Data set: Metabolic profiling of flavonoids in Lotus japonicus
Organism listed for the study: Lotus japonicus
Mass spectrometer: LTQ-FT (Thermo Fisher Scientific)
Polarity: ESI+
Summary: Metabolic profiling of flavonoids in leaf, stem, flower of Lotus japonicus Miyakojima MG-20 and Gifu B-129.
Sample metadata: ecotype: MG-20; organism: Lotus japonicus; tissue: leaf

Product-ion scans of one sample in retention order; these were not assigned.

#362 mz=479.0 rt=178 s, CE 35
Very strong, > 60 %: m/z 438.0
Medium, 5–25 %: m/z 439.0	455.6
Weak, ≤ 5 %: m/z 454.7	456.8

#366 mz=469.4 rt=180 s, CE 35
Very strong, > 60 %: m/z 235.2
Strong, 25–60 %: m/z 297.2	425.2
Medium, 5–25 %: m/z 237.0	422.9	423.8	426.6	427.8	428.9	451.0

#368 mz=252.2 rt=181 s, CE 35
Very strong, > 60 %: m/z 207.1
Medium, 5–25 %: m/z 208.1
Weak, ≤ 5 %: m/z 151.0	175.0	195.0	197.1

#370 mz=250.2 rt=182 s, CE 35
Very strong, > 60 %: m/z 173.0
Strong, 25–60 %: m/z 115.0
Medium, 5–25 %: m/z 101.1	117.1	174.0	175.0	231.0
Weak, ≤ 5 %: m/z 116.1	133.0	176.0

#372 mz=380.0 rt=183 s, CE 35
Very strong, > 60 %: m/z 312.0
Strong, 25–60 %: m/z 311.0
Medium, 5–25 %: m/z 310.0	313.0

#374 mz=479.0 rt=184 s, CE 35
Very strong, > 60 %: m/z 437.9
Medium, 5–25 %: m/z 439.0	455.6
Weak, ≤ 5 %: m/z 454.9	456.6

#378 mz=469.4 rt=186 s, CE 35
Very strong, > 60 %: m/z 235.2
Strong, 25–60 %: m/z 297.2
Medium, 5–25 %: m/z 237.0	422.8	425.1	427.0	427.8	428.7	429.4	445.8

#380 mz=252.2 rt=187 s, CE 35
Very strong, > 60 %: m/z 207.0
Medium, 5–25 %: m/z 208.1
Weak, ≤ 5 %: m/z 175.0	195.1	232.9

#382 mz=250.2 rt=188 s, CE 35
Very strong, > 60 %: m/z 173.0
Strong, 25–60 %: m/z 115.0
Medium, 5–25 %: m/z 117.1	174.0	175.0	231.0
Weak, ≤ 5 %: m/z 101.1	116.1	133.2	232.2

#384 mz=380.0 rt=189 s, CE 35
Very strong, > 60 %: m/z 311.9
Strong, 25–60 %: m/z 311.0
Medium, 5–25 %: m/z 309.9	313.0

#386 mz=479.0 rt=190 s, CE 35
Very strong, > 60 %: m/z 437.9
Medium, 5–25 %: m/z 439.0	455.6
Weak, ≤ 5 %: m/z 455.0	456.7

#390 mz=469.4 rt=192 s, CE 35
Very strong, > 60 %: m/z 235.2
Medium, 5–25 %: m/z 233.2	237.0	297.2	423.8	425.0	426.9	427.8	428.8	451.5

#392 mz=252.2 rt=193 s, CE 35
Very strong, > 60 %: m/z 207.0
Medium, 5–25 %: m/z 208.1
Weak, ≤ 5 %: m/z 174.2

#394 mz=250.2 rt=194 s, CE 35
Very strong, > 60 %: m/z 173.0
Strong, 25–60 %: m/z 115.0
Medium, 5–25 %: m/z 101.0	117.1	174.0	175.0	231.0
Weak, ≤ 5 %: m/z 116.0	132.9

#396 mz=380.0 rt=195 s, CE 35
Very strong, > 60 %: m/z 311.9
Strong, 25–60 %: m/z 311.0
Medium, 5–25 %: m/z 310.0	313.0

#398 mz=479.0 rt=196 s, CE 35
Very strong, > 60 %: m/z 438.0
Medium, 5–25 %: m/z 439.1	455.6
Weak, ≤ 5 %: m/z 454.9	456.7

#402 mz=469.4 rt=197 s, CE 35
Very strong, > 60 %: m/z 235.1
Medium, 5–25 %: m/z 233.2	237.0	297.2	421.9	425.1	427.1	428.0	428.9	450.3

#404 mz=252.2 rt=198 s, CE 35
Very strong, > 60 %: m/z 207.1
Medium, 5–25 %: m/z 208.0
Weak, ≤ 5 %: m/z 175.1	195.4

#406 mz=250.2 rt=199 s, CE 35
Very strong, > 60 %: m/z 173.0
Strong, 25–60 %: m/z 115.0
Medium, 5–25 %: m/z 101.0	117.0	174.0	175.1
Weak, ≤ 5 %: m/z 114.4	116.0	132.9	230.9

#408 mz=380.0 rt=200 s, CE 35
Very strong, > 60 %: m/z 312.0
Strong, 25–60 %: m/z 311.0
Medium, 5–25 %: m/z 310.0	313.1
Weak, ≤ 5 %: m/z 361.0

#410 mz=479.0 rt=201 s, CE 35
Very strong, > 60 %: m/z 438.0
Medium, 5–25 %: m/z 439.0	455.6
Weak, ≤ 5 %: m/z 454.8	456.7

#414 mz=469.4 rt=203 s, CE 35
Very strong, > 60 %: m/z 235.2
Strong, 25–60 %: m/z 297.2
Medium, 5–25 %: m/z 233.3	237.1	424.0	425.0	426.8	427.7	428.8	450.8

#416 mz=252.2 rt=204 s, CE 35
Very strong, > 60 %: m/z 207.1
Medium, 5–25 %: m/z 208.2
Weak, ≤ 5 %: m/z 114.9	175.1	195.1

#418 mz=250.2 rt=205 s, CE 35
Very strong, > 60 %: m/z 173.0
Strong, 25–60 %: m/z 115.0
Medium, 5–25 %: m/z 101.0	117.0	174.1	175.1	231.0
Weak, ≤ 5 %: m/z 116.3	133.1	191.2

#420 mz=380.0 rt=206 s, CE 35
Very strong, > 60 %: m/z 311.9
Strong, 25–60 %: m/z 310.9
Medium, 5–25 %: m/z 309.9	312.9

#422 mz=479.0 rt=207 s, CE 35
Very strong, > 60 %: m/z 437.9
Medium, 5–25 %: m/z 438.9	455.5
Weak, ≤ 5 %: m/z 454.8	456.6

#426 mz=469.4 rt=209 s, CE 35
Very strong, > 60 %: m/z 235.1
Strong, 25–60 %: m/z 233.4	297.2	429.0
Medium, 5–25 %: m/z 237.1	422.9	423.9	425.1	427.1	448.5

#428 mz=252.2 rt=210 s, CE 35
Very strong, > 60 %: m/z 207.1
Medium, 5–25 %: m/z 208.1
Weak, ≤ 5 %: m/z 151.2	174.1	175.1

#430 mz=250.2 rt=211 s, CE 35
Very strong, > 60 %: m/z 173.0
Strong, 25–60 %: m/z 114.9
Medium, 5–25 %: m/z 101.1	117.1	174.1	175.1
Weak, ≤ 5 %: m/z 115.9	133.0	191.1	231.0

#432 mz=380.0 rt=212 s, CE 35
Very strong, > 60 %: m/z 312.0
Strong, 25–60 %: m/z 311.0
Medium, 5–25 %: m/z 310.0	313.0
Weak, ≤ 5 %: m/z 130.3

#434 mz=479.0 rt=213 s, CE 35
Very strong, > 60 %: m/z 437.9
Medium, 5–25 %: m/z 438.9	455.7
Weak, ≤ 5 %: m/z 454.7	456.7

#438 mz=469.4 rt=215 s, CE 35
Very strong, > 60 %: m/z 235.2
Strong, 25–60 %: m/z 297.2
Medium, 5–25 %: m/z 233.2	237.1	422.9	423.9	425.2	427.0	427.8	429.0

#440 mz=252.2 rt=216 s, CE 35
Very strong, > 60 %: m/z 207.1
Medium, 5–25 %: m/z 208.1
Weak, ≤ 5 %: m/z 151.1	173.1	174.9	195.0

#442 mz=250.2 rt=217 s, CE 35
Very strong, > 60 %: m/z 173.0
Strong, 25–60 %: m/z 115.0
Medium, 5–25 %: m/z 101.0	117.0	174.0	174.9	231.0
Weak, ≤ 5 %: m/z 116.0	118.1	133.1

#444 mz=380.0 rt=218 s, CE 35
Very strong, > 60 %: m/z 312.0
Strong, 25–60 %: m/z 311.0
Medium, 5–25 %: m/z 310.0	313.0

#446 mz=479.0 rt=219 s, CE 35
Very strong, > 60 %: m/z 438.0
Medium, 5–25 %: m/z 439.0	455.5
Weak, ≤ 5 %: m/z 454.7	456.6

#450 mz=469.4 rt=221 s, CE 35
Very strong, > 60 %: m/z 235.2	237.1	297.2
Strong, 25–60 %: m/z 427.1
Medium, 5–25 %: m/z 233.2	423.9	425.2	428.8	445.5	449.6

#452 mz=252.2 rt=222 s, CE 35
Very strong, > 60 %: m/z 207.1
Medium, 5–25 %: m/z 208.2
Weak, ≤ 5 %: m/z 175.0	210.0	235.1

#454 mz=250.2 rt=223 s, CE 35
Very strong, > 60 %: m/z 173.0
Strong, 25–60 %: m/z 114.9
Medium, 5–25 %: m/z 101.0	117.1	174.0	175.0
Weak, ≤ 5 %: m/z 116.1	118.1	132.9	230.8

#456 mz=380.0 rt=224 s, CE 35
Very strong, > 60 %: m/z 311.9
Strong, 25–60 %: m/z 309.9	311.0
Medium, 5–25 %: m/z 313.0
Weak, ≤ 5 %: m/z 130.2

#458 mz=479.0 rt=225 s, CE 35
Very strong, > 60 %: m/z 437.9
Medium, 5–25 %: m/z 439.0	455.7
Weak, ≤ 5 %: m/z 455.0	456.6

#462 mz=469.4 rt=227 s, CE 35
Very strong, > 60 %: m/z 235.2
Strong, 25–60 %: m/z 237.0	297.2
Medium, 5–25 %: m/z 233.3	423.8	425.0	427.2	427.9	428.9	452.7

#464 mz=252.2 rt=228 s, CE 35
Very strong, > 60 %: m/z 207.1
Medium, 5–25 %: m/z 208.2
Weak, ≤ 5 %: m/z 151.2	175.1

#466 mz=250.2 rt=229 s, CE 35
Very strong, > 60 %: m/z 173.0
Strong, 25–60 %: m/z 114.9
Medium, 5–25 %: m/z 101.0	117.0	174.0	175.0
Weak, ≤ 5 %: m/z 116.1	133.0	193.1	231.0

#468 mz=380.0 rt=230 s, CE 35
Very strong, > 60 %: m/z 311.9
Strong, 25–60 %: m/z 310.0	311.0
Medium, 5–25 %: m/z 312.9
Weak, ≤ 5 %: m/z 130.3

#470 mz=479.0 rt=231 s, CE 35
Very strong, > 60 %: m/z 438.0
Medium, 5–25 %: m/z 439.0	455.5
Weak, ≤ 5 %: m/z 456.5

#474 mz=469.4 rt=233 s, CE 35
Very strong, > 60 %: m/z 235.2	237.0	297.2
Strong, 25–60 %: m/z 233.2	427.0
Medium, 5–25 %: m/z 314.8	423.0	425.1	427.9	429.0

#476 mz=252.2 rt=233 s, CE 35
Very strong, > 60 %: m/z 207.1
Medium, 5–25 %: m/z 208.1
Weak, ≤ 5 %: m/z 175.1	197.0	235.1

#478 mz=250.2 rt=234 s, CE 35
Very strong, > 60 %: m/z 173.0
Strong, 25–60 %: m/z 115.0
Medium, 5–25 %: m/z 117.0	174.0	175.0	231.0
Weak, ≤ 5 %: m/z 100.9	116.0	133.1	191.0

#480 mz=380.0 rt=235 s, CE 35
Very strong, > 60 %: m/z 312.0
Strong, 25–60 %: m/z 310.0	311.0
Medium, 5–25 %: m/z 313.1
Weak, ≤ 5 %: m/z 130.2

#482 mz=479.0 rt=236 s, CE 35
Very strong, > 60 %: m/z 438.0
Medium, 5–25 %: m/z 439.0	455.0	455.6
Weak, ≤ 5 %: m/z 456.7

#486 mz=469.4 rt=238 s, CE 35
Very strong, > 60 %: m/z 235.2	297.2
Strong, 25–60 %: m/z 237.0	422.7	426.9	427.9
Medium, 5–25 %: m/z 233.2	423.9	425.1	429.0

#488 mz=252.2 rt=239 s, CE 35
Very strong, > 60 %: m/z 207.1
Medium, 5–25 %: m/z 208.0
Weak, ≤ 5 %: m/z 174.1	175.1	195.2

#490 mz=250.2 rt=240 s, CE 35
Very strong, > 60 %: m/z 173.0
Strong, 25–60 %: m/z 115.0
Medium, 5–25 %: m/z 101.0	117.0	174.1	175.1
Weak, ≤ 5 %: m/z 116.1	133.1	159.1	231.1

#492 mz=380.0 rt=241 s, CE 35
Very strong, > 60 %: m/z 311.9
Strong, 25–60 %: m/z 310.9
Medium, 5–25 %: m/z 310.0	312.9

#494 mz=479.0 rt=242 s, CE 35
Very strong, > 60 %: m/z 437.9
Medium, 5–25 %: m/z 439.0	455.6
Weak, ≤ 5 %: m/z 455.0	456.5

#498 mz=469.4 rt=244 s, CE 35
Very strong, > 60 %: m/z 235.3	237.1	297.1
Strong, 25–60 %: m/z 233.3	427.1	428.7
Medium, 5–25 %: m/z 314.9	423.9	425.1	450.6

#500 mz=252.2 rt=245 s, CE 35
Very strong, > 60 %: m/z 207.0
Medium, 5–25 %: m/z 208.1
Weak, ≤ 5 %: m/z 151.1	173.1	174.5

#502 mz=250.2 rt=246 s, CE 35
Very strong, > 60 %: m/z 173.0
Strong, 25–60 %: m/z 114.9
Medium, 5–25 %: m/z 100.9	117.1	174.1	175.0
Weak, ≤ 5 %: m/z 116.1	132.9	230.9	232.1

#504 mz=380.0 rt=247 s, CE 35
Very strong, > 60 %: m/z 311.9
Strong, 25–60 %: m/z 311.0
Medium, 5–25 %: m/z 309.9	312.9
Weak, ≤ 5 %: m/z 130.2	345.2

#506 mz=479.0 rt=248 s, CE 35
Very strong, > 60 %: m/z 437.9
Medium, 5–25 %: m/z 438.9	455.7
Weak, ≤ 5 %: m/z 455.0	456.7

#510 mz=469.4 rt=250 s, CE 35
Very strong, > 60 %: m/z 235.2	237.0	297.1
Strong, 25–60 %: m/z 233.2	422.9	428.9
Medium, 5–25 %: m/z 314.7	423.9	425.1	427.0

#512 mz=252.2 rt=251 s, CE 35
Very strong, > 60 %: m/z 207.0
Medium, 5–25 %: m/z 208.1
Weak, ≤ 5 %: m/z 173.1	175.2	195.2

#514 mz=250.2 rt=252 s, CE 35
Very strong, > 60 %: m/z 173.0
Strong, 25–60 %: m/z 115.0
Medium, 5–25 %: m/z 101.1	117.0	174.0	175.0
Weak, ≤ 5 %: m/z 116.0	133.1	159.1	231.0

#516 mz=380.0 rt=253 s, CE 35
Very strong, > 60 %: m/z 311.9
Strong, 25–60 %: m/z 311.0
Medium, 5–25 %: m/z 310.0	312.9
Weak, ≤ 5 %: m/z 130.2	345.1

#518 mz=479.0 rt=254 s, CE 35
Very strong, > 60 %: m/z 437.9
Medium, 5–25 %: m/z 439.0	455.6
Weak, ≤ 5 %: m/z 454.6	456.6

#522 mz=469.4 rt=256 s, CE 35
Very strong, > 60 %: m/z 235.2	297.1
Strong, 25–60 %: m/z 233.2	237.1
Medium, 5–25 %: m/z 422.0	423.1	425.2	427.1	428.0	429.0

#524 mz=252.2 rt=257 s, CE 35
Very strong, > 60 %: m/z 207.1
Medium, 5–25 %: m/z 208.1
Weak, ≤ 5 %: m/z 173.0	174.1	175.1	195.0	233.0

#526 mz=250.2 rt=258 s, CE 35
Very strong, > 60 %: m/z 173.0
Strong, 25–60 %: m/z 115.0
Medium, 5–25 %: m/z 100.9	117.1	174.1	230.9
Weak, ≤ 5 %: m/z 116.0	133.0	175.1	232.9

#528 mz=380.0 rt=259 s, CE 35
Very strong, > 60 %: m/z 312.0
Strong, 25–60 %: m/z 311.0
Medium, 5–25 %: m/z 310.0	313.0
Weak, ≤ 5 %: m/z 130.2

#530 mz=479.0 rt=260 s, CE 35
Very strong, > 60 %: m/z 437.9
Medium, 5–25 %: m/z 438.9	455.6
Weak, ≤ 5 %: m/z 454.7	456.7

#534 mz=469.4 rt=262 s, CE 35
Very strong, > 60 %: m/z 235.2	297.1
Strong, 25–60 %: m/z 237.0	427.6	428.7
Medium, 5–25 %: m/z 233.2	295.2	421.8	424.3	425.1

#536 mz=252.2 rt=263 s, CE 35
Very strong, > 60 %: m/z 207.1
Medium, 5–25 %: m/z 208.1
Weak, ≤ 5 %: m/z 173.9	175.0	232.7

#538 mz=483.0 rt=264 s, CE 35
Very strong, > 60 %: m/z 440.0	441.9
Strong, 25–60 %: m/z 441.0
Medium, 5–25 %: m/z 442.9	457.6	458.8	459.6
Weak, ≤ 5 %: m/z 456.8	460.7

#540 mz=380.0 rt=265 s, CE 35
Very strong, > 60 %: m/z 311.9
Strong, 25–60 %: m/z 310.9
Medium, 5–25 %: m/z 309.9	312.9

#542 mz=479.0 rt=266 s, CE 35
Very strong, > 60 %: m/z 438.0
Medium, 5–25 %: m/z 439.0	455.5
Weak, ≤ 5 %: m/z 454.8	456.6

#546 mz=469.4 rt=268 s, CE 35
Very strong, > 60 %: m/z 235.2	297.2
Strong, 25–60 %: m/z 237.0
Medium, 5–25 %: m/z 233.3	422.0	423.0	424.0	425.2	427.1	427.9

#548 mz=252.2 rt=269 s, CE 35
Very strong, > 60 %: m/z 207.1
Medium, 5–25 %: m/z 208.2
Weak, ≤ 5 %: m/z 151.2	175.1

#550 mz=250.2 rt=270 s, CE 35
Very strong, > 60 %: m/z 173.0
Strong, 25–60 %: m/z 115.0
Medium, 5–25 %: m/z 117.0	174.0	175.0	230.9
Weak, ≤ 5 %: m/z 101.0	116.0	133.0	176.1

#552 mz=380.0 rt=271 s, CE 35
Very strong, > 60 %: m/z 312.0
Strong, 25–60 %: m/z 311.0
Medium, 5–25 %: m/z 310.0	313.1
Weak, ≤ 5 %: m/z 130.3

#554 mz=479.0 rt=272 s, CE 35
Very strong, > 60 %: m/z 437.9
Medium, 5–25 %: m/z 438.9	455.6
Weak, ≤ 5 %: m/z 454.7	456.7

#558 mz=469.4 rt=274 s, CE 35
Very strong, > 60 %: m/z 235.3	297.1
Strong, 25–60 %: m/z 237.0
Medium, 5–25 %: m/z 233.3	314.5	422.9	425.0	427.2	427.9	428.8

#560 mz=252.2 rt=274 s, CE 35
Very strong, > 60 %: m/z 207.1
Medium, 5–25 %: m/z 208.2
Weak, ≤ 5 %: m/z 174.1	175.1

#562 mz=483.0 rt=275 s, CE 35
Very strong, > 60 %: m/z 440.0	442.0
Strong, 25–60 %: m/z 441.0
Medium, 5–25 %: m/z 443.0	457.6	458.8	459.7
Weak, ≤ 5 %: m/z 457.0	460.8

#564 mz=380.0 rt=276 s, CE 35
Very strong, > 60 %: m/z 312.0
Strong, 25–60 %: m/z 311.0
Medium, 5–25 %: m/z 310.0	313.1

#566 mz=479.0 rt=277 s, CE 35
Very strong, > 60 %: m/z 437.9
Medium, 5–25 %: m/z 439.0	455.6
Weak, ≤ 5 %: m/z 454.9	456.5

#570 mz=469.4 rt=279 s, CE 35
Very strong, > 60 %: m/z 235.2	297.2
Strong, 25–60 %: m/z 233.3	237.0	314.7	425.0	427.0	427.9
Medium, 5–25 %: m/z 424.0	429.0

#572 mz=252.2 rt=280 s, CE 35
Very strong, > 60 %: m/z 207.1
Medium, 5–25 %: m/z 208.1
Weak, ≤ 5 %: m/z 175.1

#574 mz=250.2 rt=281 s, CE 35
Very strong, > 60 %: m/z 173.0
Strong, 25–60 %: m/z 114.9
Medium, 5–25 %: m/z 101.0	117.1	174.1	175.0	230.9
Weak, ≤ 5 %: m/z 115.9	132.9	135.1

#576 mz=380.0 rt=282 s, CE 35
Very strong, > 60 %: m/z 312.0
Strong, 25–60 %: m/z 311.0
Medium, 5–25 %: m/z 310.0	313.0
Weak, ≤ 5 %: m/z 130.3	338.8

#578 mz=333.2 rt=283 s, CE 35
Very strong, > 60 %: m/z 287.1
Medium, 5–25 %: m/z 288.2	304.7
Weak, ≤ 5 %: m/z 229.1	292.0	305.7	312.8	321.5

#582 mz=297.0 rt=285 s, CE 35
Very strong, > 60 %: m/z 255.8
Strong, 25–60 %: m/z 250.1
Medium, 5–25 %: m/z 249.1	251.1	255.1
Weak, ≤ 5 %: m/z 252.1	272.7	273.5

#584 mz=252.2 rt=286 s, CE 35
Very strong, > 60 %: m/z 207.1
Medium, 5–25 %: m/z 208.2
Weak, ≤ 5 %: m/z 175.1	211.1	230.5	235.1

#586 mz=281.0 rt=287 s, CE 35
Very strong, > 60 %: m/z 239.8
Weak, ≤ 5 %: m/z 240.8	257.6

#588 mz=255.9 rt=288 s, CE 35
Very strong, > 60 %: m/z 215.0
Weak, ≤ 5 %: m/z 216.0	232.6	234.9

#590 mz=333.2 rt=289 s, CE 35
Very strong, > 60 %: m/z 287.2
Medium, 5–25 %: m/z 288.2	304.7	312.7
Weak, ≤ 5 %: m/z 229.2	305.7	321.5

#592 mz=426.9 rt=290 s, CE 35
Very strong, > 60 %: m/z 313.1
Medium, 5–25 %: m/z 198.9	297.2	313.9	330.9	381.1	384.9	404.6	405.4	413.4

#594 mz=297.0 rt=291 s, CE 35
Very strong, > 60 %: m/z 255.6
Medium, 5–25 %: m/z 250.1
Weak, ≤ 5 %: m/z 249.1	251.1	272.9	273.7

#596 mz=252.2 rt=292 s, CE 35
Very strong, > 60 %: m/z 207.1
Medium, 5–25 %: m/z 208.1
Weak, ≤ 5 %: m/z 174.5	211.1	230.4	232.4	233.4

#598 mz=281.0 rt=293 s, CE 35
Very strong, > 60 %: m/z 239.8
Medium, 5–25 %: m/z 257.5
Weak, ≤ 5 %: m/z 240.8
